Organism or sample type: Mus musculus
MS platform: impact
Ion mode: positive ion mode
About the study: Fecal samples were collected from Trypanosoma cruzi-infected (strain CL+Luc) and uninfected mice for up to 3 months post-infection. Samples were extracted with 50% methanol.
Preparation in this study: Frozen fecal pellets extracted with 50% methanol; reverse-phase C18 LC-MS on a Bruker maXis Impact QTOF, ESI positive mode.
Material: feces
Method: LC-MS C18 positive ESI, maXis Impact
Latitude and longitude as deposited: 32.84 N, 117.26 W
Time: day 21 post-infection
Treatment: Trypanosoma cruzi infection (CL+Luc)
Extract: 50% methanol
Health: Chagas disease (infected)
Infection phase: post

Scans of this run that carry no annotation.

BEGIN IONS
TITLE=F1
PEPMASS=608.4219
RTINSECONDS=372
357.282 100
449.260 44
358.286 27
431.250 17
467.271 17
447.244 16
450.263 12
429.235 5
468.272 5
215.183 5
359.289 5
413.238 4
339.268 4
448.248 4
221.158 4
403.273 4
247.173 4
195.142 3
432.252 3
465.254 3
275.204 3
149.137 3
END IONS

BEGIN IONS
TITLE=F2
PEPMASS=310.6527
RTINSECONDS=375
266.038 100
248.028 60
238.042 40
123.050 30
230.017 27
220.033 22
240.059 21
222.050 19
204.037 17
202.022 14
186.028 14
284.049 13
145.104 13
239.183 11
213.167 10
184.012 10
267.042 10
254.209 9
147.122 8
107.091 8
143.091 8
105.076 8
END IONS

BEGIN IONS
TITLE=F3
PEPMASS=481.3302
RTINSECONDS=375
481.330 100
397.275 10
149.101 10
437.266 7
306.282 6
479.288 6
432.254 5
184.077 5
449.252 4
414.241 4
450.266 4
438.268 4
150.104 4
149.136 3
398.272 3
463.323 3
189.131 3
315.231 3
307.288 3
191.107 3
341.206 3
451.262 2
END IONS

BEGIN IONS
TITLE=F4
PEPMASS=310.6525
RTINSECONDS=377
266.037 100
248.028 62
238.042 46
240.059 32
230.017 32
222.048 31
202.021 28
220.032 26
123.050 22
204.038 20
284.047 17
186.028 15
267.042 15
147.123 12
133.107 11
107.091 10
184.012 10
159.122 10
227.184 10
145.107 9
254.208 9
119.091 9
END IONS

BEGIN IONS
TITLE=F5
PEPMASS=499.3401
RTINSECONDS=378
499.341 100
497.314 51
497.806 20
461.294 13
461.795 8
333.245 5
479.315 2
357.282 2
496.300 1
355.227 1
126.028 1
481.324 1
433.283 1
462.294 1
397.239 1
496.347 1
END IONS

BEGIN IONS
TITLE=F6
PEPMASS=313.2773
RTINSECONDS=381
95.091 100
81.077 75
109.107 68
121.107 63
133.107 60
135.122 53
147.122 52
149.137 50
107.092 48
93.076 43
83.092 40
119.092 38
97.108 36
161.137 30
105.075 28
97.072 27
263.242 27
137.140 27
163.154 27
175.154 22
91.061 21
293.215 20
END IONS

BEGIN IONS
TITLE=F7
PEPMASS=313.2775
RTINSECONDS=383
95.092 100
121.108 57
109.107 55
81.076 54
93.076 47
133.107 46
135.122 44
147.122 41
107.091 40
83.092 39
149.137 39
105.076 36
97.107 34
119.091 33
91.060 32
123.123 27
79.060 26
161.137 26
293.215 22
97.070 19
163.153 18
175.154 17
END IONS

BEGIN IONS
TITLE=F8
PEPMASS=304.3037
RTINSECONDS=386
91.061 100
212.243 91
304.306 78
213.247 12
302.314 12
161.138 9
105.077 8
245.154 6
145.103 6
123.049 6
274.138 6
147.120 5
159.118 5
133.110 5
END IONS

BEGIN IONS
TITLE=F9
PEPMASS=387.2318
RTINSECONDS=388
351.255 100
175.116 23
161.137 19
147.123 18
95.092 17
135.122 15
352.254 13
187.153 13
371.299 13
149.137 13
84.086 11
109.108 11
85.035 11
215.185 11
159.121 11
107.092 9
131.092 9
119.091 8
175.152 8
121.106 7
275.207 7
123.051 6
END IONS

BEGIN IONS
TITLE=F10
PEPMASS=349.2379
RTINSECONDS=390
349.239 100
95.093 33
81.076 26
109.106 18
147.122 18
347.221 16
119.092 15
107.087 14
121.107 13
93.073 13
123.122 13
333.181 12
331.231 12
123.049 12
159.088 11
END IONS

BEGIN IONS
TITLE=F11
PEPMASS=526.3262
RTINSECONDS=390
526.326 100
490.317 35
490.815 17
165.096 16
131.076 15
491.319 8
201.101 5
103.081 4
230.123 4
126.027 4
319.178 3
181.084 2
166.100 2
491.822 2
142.033 2
194.111 2
161.138 2
133.093 2
59.059 2
327.185 2
135.122 2
117.097 2
END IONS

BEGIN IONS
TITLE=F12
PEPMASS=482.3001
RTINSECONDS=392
482.300 100
446.289 20
446.790 12
149.101 11
131.077 10
230.122 6
308.298 5
201.104 5
397.273 4
189.131 4
327.183 4
147.122 3
175.154 3
135.123 3
447.293 3
165.097 3
480.279 3
149.140 3
117.097 3
351.255 3
163.154 3
328.187 3
END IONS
